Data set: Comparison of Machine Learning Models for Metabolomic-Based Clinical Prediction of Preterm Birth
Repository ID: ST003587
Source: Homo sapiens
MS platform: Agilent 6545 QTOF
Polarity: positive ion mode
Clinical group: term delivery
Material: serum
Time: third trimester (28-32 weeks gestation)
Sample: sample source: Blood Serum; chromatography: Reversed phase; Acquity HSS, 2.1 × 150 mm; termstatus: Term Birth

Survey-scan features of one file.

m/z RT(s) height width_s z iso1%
230.175 414 7.9e2 7 - -
373.218 414 7.5e2 7 - -
473.233 414 7.1e2 4 - -
335.182 414 6.2e2 9 - -
262.141 415 1.7e3 3 - -
267.156 415 8.0e2 6 - -
355.171 415 1.0e3 4 - -
215.164 415 7.8e2 4 - -
125.096 416 3.5e3 4 - -
157.122 416 3.0e3 3 1 17
153.091 416 1.8e3 4 - -
142.056 416 1.7e3 4 - -
203.127 416 1.7e3 3 - -
195.137 416 1.4e3 6 - -
298.072 416 8.6e2 4 - -
271.151 416 7.8e2 4 - -
309.060 416 7.5e2 4 - -
443.193 416 2.9e3 3 1 21
112.036 416 2.0e3 4 - -
514.302 416 1.4e3 9 2 49
302.044 416 1.3e3 4 - -
326.051 416 9.4e2 4 - -
471.192 416 8.7e2 3 - -
167.065 416 7.4e2 5 - -
465.175 416 6.9e2 3 - -
132.549 416 3.9e3 4 - -
226.180 416 3.9e3 3 1 13
282.100 416 2.0e3 4 - -
287.080 416 1.4e3 4 - -
536.316 416 9.1e2 9 - -
244.190 417 3.2e3 3 1 16
107.086 417 1.7e3 4 - -
439.193 417 1.2e3 6 - -
135.080 417 3.2e3 4 1 12
223.094 417 1.3e3 4 - -
91.054 417 1.0e3 5 - -
124.036 417 7.4e2 4 - -
339.176 417 2.4e3 4 1 16
241.119 417 1.4e3 4 - -
231.099 417 6.1e2 5 - -
423.198 418 3.5e3 4 - -
251.161 418 2.5e3 12 - -
144.549 418 8.8e2 4 - -
558.328 418 7.1e2 7 - -
279.038 418 2.2e3 4 - -
433.240 419 1.1e3 9 - -
355.208 419 8.0e2 4 - -
455.252 419 7.1e2 8 - -
273.108 419 6.3e2 6 - -
193.120 419 2.1e3 7 - -
477.265 419 7.2e2 7 - -
337.161 420 4.2e3 4 1 18
101.950 420 1.6e3 80 - -
160.956 420 6.5e2 59 - -
265.104 421 2.3e3 4 1 18
169.086 421 9.0e2 9 - -
372.215 421 6.9e2 4 - -
237.109 421 2.5e3 4 1 12
209.151 421 6.9e2 5 - -
158.962 422 4.5e3 91 - -
253.140 422 1.9e3 6 - -
96.960 422 8.5e2 59 - -
186.148 423 3.8e3 3 1 11
491.317 423 8.3e2 8 - -
337.197 423 7.7e2 5 - -
483.255 423 1.8e3 4 1 27
233.114 423 1.6e3 5 - -
236.161 424 3.8e3 8 - -
261.109 424 2.9e3 4 1 15
580.372 424 7.1e2 9 - -
381.187 424 1.3e3 6 - -
119.085 424 1.2e3 4 - -
447.291 424 1.2e3 7 - -
292.189 424 8.0e2 4 - -
535.343 425 1.8e3 9 1 26
292.151 425 3.4e3 3 - -
230.048 425 2.4e3 4 1 13
133.065 425 2.3e3 4 - -
235.027 425 1.6e3 4 - -
151.075 425 1.3e3 3 - -
291.018 425 1.3e3 4 - -
421.181 425 1.3e3 4 - -
263.023 425 8.4e2 4 - -
223.130 425 7.5e2 6 - -
245.114 425 6.8e2 4 - -
105.070 425 6.8e2 4 - -
276.053 425 9.0e2 4 - -
624.399 425 8.4e2 9 - -
380.115 425 6.3e2 2 - -
279.156 426 4.2e3 4 1 16
189.022 426 2.6e3 4 - -
331.150 426 1.3e3 4 - -
236.065 426 1.1e3 4 - -
195.039 426 8.3e2 3 - -
579.369 426 2.6e3 9 - -
253.104 426 2.3e3 4 - -
221.114 426 1.0e3 5 - -
291.119 426 7.9e2 6 - -
246.020 426 7.7e2 4 - -
315.176 426 3.6e3 4 1 15
251.124 426 2.3e3 4 - -
285.129 426 6.3e2 6 - -
667.422 427 3.3e3 9 1 28
623.396 427 3.0e3 9 - -
389.733 427 1.3e3 10 2 37
327.176 427 1.2e3 4 - -
585.268 427 7.2e2 3 - -
712.451 428 8.1e2 8 - -
153.127 428 6.3e2 4 - -
367.218 428 2.4e3 9 2 29
333.165 428 7.0e2 5 - -
389.232 429 3.5e3 7 - -
711.448 429 2.3e3 10 - -
411.244 429 3.4e3 10 2 44
276.129 429 6.8e2 3 - -
433.259 429 3.4e3 10 2 46
535.286 429 1.1e3 4 1 28
70.991 429 7.4e2 27 - -
755.474 430 1.4e3 9 1 40
142.041 430 1.4e3 4 - -
185.057 430 7.3e2 3 - -
145.065 430 2.3e3 3 - -
117.069 430 1.3e3 4 - -
121.528 430 1.2e3 4 - -
430.780 430 7.6e2 9 2 54
422.266 430 6.6e2 12 - -
205.120 430 2.5e3 4 1 13
799.500 430 9.9e2 9 1 29
537.301 430 6.6e2 3 - -
123.080 430 6.6e2 3 - -
455.270 431 3.2e3 9 2 43
209.115 431 2.5e3 5 - -
158.153 431 1.1e3 4 - -
238.103 431 9.2e2 3 - -
185.569 431 8.9e2 4 - -
444.279 431 7.7e2 7 - -
227.059 431 4.3e3 3 1 10
587.308 431 3.5e3 2 1 24
359.136 431 2.7e3 4 1 19
239.163 431 2.0e3 4 1 15
382.143 431 1.9e3 4 - -
125.096 431 1.4e3 4 - -
376.126 431 1.1e3 4 - -
398.108 431 8.8e2 4 - -
292.211 431 8.0e2 4 - -
279.119 431 7.9e2 7 - -
609.290 431 7.6e2 3 - -
369.122 431 7.2e2 3 - -
404.125 431 7.0e2 4 - -
615.307 431 6.7e2 3 - -
381.119 431 6.5e2 4 - -
203.093 431 6.4e2 4 - -
477.285 432 2.8e3 10 1 15
320.182 432 2.2e3 4 1 19
171.101 432 1.7e3 4 - -
328.095 432 1.5e3 3 - -
329.103 432 1.2e3 3 - -
499.798 432 1.1e3 10 - -
301.197 432 1.9e3 12 1 18
169.594 432 7.7e2 4 - -
221.153 432 6.5e2 4 - -
300.197 432 8.7e2 3 - -
209.048 432 6.7e2 4 - -
648.333 433 1.1e3 4 1 35
324.213 433 1.1e3 5 - -
521.812 433 1.0e3 8 2 38
496.819 433 7.0e2 8 2 56
332.653 433 6.7e2 3 - -
499.296 433 2.5e3 9 1 20
353.192 433 1.4e3 5 - -
477.785 433 1.4e3 9 - -
277.119 433 1.3e3 2 - -
474.806 433 7.6e2 8 - -
626.351 434 1.7e3 4 1 42
466.312 434 8.1e2 4 - -
160.544 434 2.5e3 3 2 15
521.311 434 2.0e3 9 1 19
138.549 434 1.5e3 3 - -
452.792 434 6.9e2 9 - -
263.088 435 1.9e3 4 - -
488.301 435 9.2e2 5 1 36
497.204 435 7.5e2 3 - -
543.323 435 1.6e3 8 2 46
391.207 435 1.5e3 5 1 22
313.160 435 1.1e3 4 - -
261.143 435 9.2e2 3 - -
266.145 435 4.4e3 4 2 26
249.107 435 2.7e3 4 2 22
285.070 435 1.6e3 4 - -
565.336 435 1.1e3 9 - -
291.156 435 8.5e2 12 - -
217.119 435 8.3e2 4 - -
371.097 435 8.1e2 4 - -
358.181 436 2.1e3 3 2 32
109.101 436 1.3e3 5 - -
375.219 436 8.8e2 3 - -
587.348 436 8.5e2 9 - -
531.282 436 8.0e2 3 - -
112.990 436 7.3e2 4 - -
342.166 436 6.5e2 3 - -
320.100 436 4.2e3 4 1 14
172.027 436 3.4e3 5 - -
57.069 436 2.5e3 5 - -
521.261 436 2.0e3 3 1 24
150.071 436 2.0e3 5 2 13
188.000 436 1.8e3 4 - -
170.083 436 1.5e3 4 - -
490.220 436 1.3e3 3 1 22
230.143 436 1.1e3 3 2 29
538.251 436 1.0e3 3 - -
190.001 436 9.6e2 4 - -
157.083 436 9.2e2 11 - -
145.122 436 8.1e2 3 - -
233.114 436 7.8e2 5 - -
364.117 436 6.5e2 2 - -
253.104 436 6.3e2 6 - -
459.290 436 6.1e2 3 - -
313.096 436 1.8e3 4 - -
327.140 436 1.5e3 5 - -
265.140 436 1.4e3 5 - -
246.118 436 9.2e2 3 - -
345.223 437 3.1e3 11 1 19
175.080 437 9.5e2 4 - -
208.169 437 2.0e3 4 1 18
418.234 437 8.2e2 10 1 33
499.250 437 4.3e3 4 1 23
283.151 437 1.0e3 5 - -
321.166 438 8.9e2 16 - -
433.275 439 4.0e3 10 1 19
440.247 439 9.0e2 9 1 28
462.261 439 8.6e2 9 - -
506.287 439 6.1e2 10 - -
265.176 439 2.4e3 8 - -
477.301 440 2.4e3 10 - -
193.119 440 1.2e3 5 - -
167.142 440 8.4e2 4 - -
484.273 441 6.6e2 9 - -
213.146 441 3.0e3 5 1 12
185.153 441 6.6e2 4 - -
337.197 441 1.0e3 8 - -
255.155 442 7.3e2 4 - -
210.058 442 6.6e2 4 - -
390.249 442 2.1e3 4 1 19
355.210 442 1.3e3 4 1 21
565.351 442 8.4e2 11 - -
391.208 443 2.3e3 4 1 23
210.079 443 1.4e3 3 - -
355.143 443 1.4e3 3 - -
271.049 443 1.3e3 3 - -
243.054 443 1.3e3 3 - -
91.504 443 1.3e3 9 - -
239.126 443 1.1e3 4 - -
206.088 443 1.1e3 2 - -
337.161 443 4.4e3 5 - -
311.182 443 3.3e3 5 1 18
90.507 443 3.0e3 59 - -
169.053 443 1.6e3 2 - -
216.097 443 1.6e3 3 - -
296.255 443 1.1e3 5 - -
215.059 443 6.5e2 3 - -
69.994 443 1.6e3 49 - -
158.153 444 7.7e2 3 - -
239.103 444 6.5e2 3 - -
332.182 444 3.1e3 3 1 18
402.169 444 8.7e2 2 1 43
387.204 444 7.6e2 3 - -
309.128 444 4.4e3 7 - -
441.208 444 7.2e2 5 - -
172.028 445 4.2e3 9 - -
150.072 445 4.0e3 9 - -
230.247 445 1.4e3 4 - -
605.355 445 7.9e2 2 - -
151.566 445 7.7e2 8 - -
315.164 445 7.3e2 3 - -
367.171 445 2.9e3 6 1 16
90.976 445 7.8e2 9 - -
371.097 445 4.2e3 5 - -
369.188 445 1.3e3 8 2 28
350.205 445 8.2e2 4 - -
188.000 446 3.5e3 7 - -
263.123 446 3.0e3 8 1 13
355.194 446 2.3e3 3 2 36
257.106 446 1.7e3 5 - -
325.092 446 1.7e3 5 - -
243.941 446 1.4e3 4 - -
240.630 446 1.1e3 4 - -
488.225 446 1.0e3 4 1 26
321.083 446 9.6e2 5 - -
401.219 446 8.6e2 5 1 40
226.951 446 8.3e2 6 - -
483.242 446 7.5e2 5 - -
393.079 446 7.3e2 5 - -
456.074 446 7.2e2 5 - -
589.249 446 7.1e2 4 - -
485.260 446 6.7e2 4 - -
481.273 446 4.0e3 4 1 23
230.143 446 3.9e3 5 2 36
107.966 446 3.3e3 5 - -
183.069 446 2.8e3 4 - -
248.116 446 2.3e3 4 2 24
349.157 446 2.1e3 6 - -
365.124 446 1.9e3 4 1 15
356.194 446 1.8e3 4 2 43
366.181 446 1.5e3 5 2 44
223.048 446 1.3e3 4 - -
373.663 446 1.2e3 5 2 75
357.192 446 9.9e2 4 2 34
511.232 446 8.9e2 4 - -
231.143 446 6.5e2 5 - -
456.784 446 6.5e2 4 - -
410.069 446 6.2e2 5 - -
305.911 446 6.1e2 6 - -
287.131 446 6.1e2 8 - -
388.087 446 2.5e3 5 1 15
190.000 446 2.3e3 6 - -
512.202 446 1.6e3 5 - -
525.254 446 7.4e2 4 - -
307.102 446 6.7e2 5 - -
128.115 446 6.5e2 8 - -
245.620 446 6.5e2 4 - -
240.129 447 3.6e3 5 - -
475.256 447 2.0e3 4 - -
319.082 447 1.4e3 6 - -
482.738 447 1.3e3 5 - -
145.122 447 9.4e2 4 - -
606.238 447 9.2e2 4 - -
260.931 447 7.3e2 4 - -
623.228 447 6.5e2 5 - -
405.077 447 1.6e3 6 - -
259.136 447 1.3e3 4 - -
364.116 447 1.1e3 7 - -
191.996 447 1.0e3 6 - -
456.283 447 1.0e3 4 - -
376.183 447 8.3e2 4 - -
276.156 447 3.5e3 4 1 14
109.101 447 1.8e3 8 - -
574.173 447 6.9e2 5 - -
57.069 448 3.2e3 9 - -
245.115 448 2.7e3 4 - -
290.268 448 2.1e3 4 1 19
112.990 448 9.9e2 9 - -
513.207 448 6.2e2 6 - -
313.096 448 1.2e3 8 - -
409.181 448 9.1e2 6 - -
369.223 448 8.2e2 4 - -
343.207 448 7.2e2 8 - -
361.197 448 6.5e2 12 - -
129.057 449 1.2e3 8 - -
392.728 449 8.8e2 4 2 69
325.163 449 7.7e2 6 - -
313.197 449 7.1e2 6 - -
355.171 449 6.4e2 6 - -
98.975 449 6.2e2 8 - -
170.083 449 2.0e3 9 - -
175.080 449 1.2e3 10 - -
289.139 449 9.3e2 4 - -
310.200 449 1.0e3 4 - -
353.155 449 9.2e2 4 - -
281.135 449 8.3e2 5 - -
304.151 449 7.2e2 7 - -
156.050 449 6.7e2 9 - -
303.155 450 2.4e3 4 - -
318.075 450 1.6e3 9 - -
235.130 450 1.0e3 7 - -
385.182 450 7.7e2 7 - -
150.572 450 7.2e2 7 - -
293.135 450 1.5e3 4 - -
365.155 450 1.3e3 4 - -
359.202 450 1.2e3 6 - -
259.131 450 1.2e3 4 - -
315.177 450 1.1e3 5 - -
387.233 450 8.1e2 7 - -
150.091 450 8.4e2 4 - -
86.517 450 6.4e2 9 - -
251.124 451 2.9e3 10 1 13
293.171 451 1.9e3 8 1 19
249.145 451 1.3e3 6 - -
367.209 451 6.4e2 11 - -
403.228 451 1.1e3 8 - -
263.161 451 2.4e3 4 1 22
243.158 451 2.2e3 4 1 17
211.131 451 1.8e3 4 - -
295.187 451 1.1e3 6 - -
311.145 451 1.0e3 5 - -
261.145 451 9.8e2 5 - -
229.142 451 8.7e2 4 - -
506.806 452 1.4e3 10 - -
261.169 452 1.2e3 4 - -
288.289 452 1.2e3 9 - -
163.112 452 9.3e2 3 - -
769.489 452 9.2e2 10 - -
481.814 452 7.1e2 8 - -
484.793 452 1.6e3 9 2 35
451.287 452 6.4e2 11 2 57
233.105 452 3.4e3 3 1 15
725.463 452 1.3e3 9 - -
473.300 453 7.2e2 9 2 52
813.515 453 6.9e2 11 1 40
506.305 453 3.2e3 8 - -
528.318 453 2.5e3 9 - -
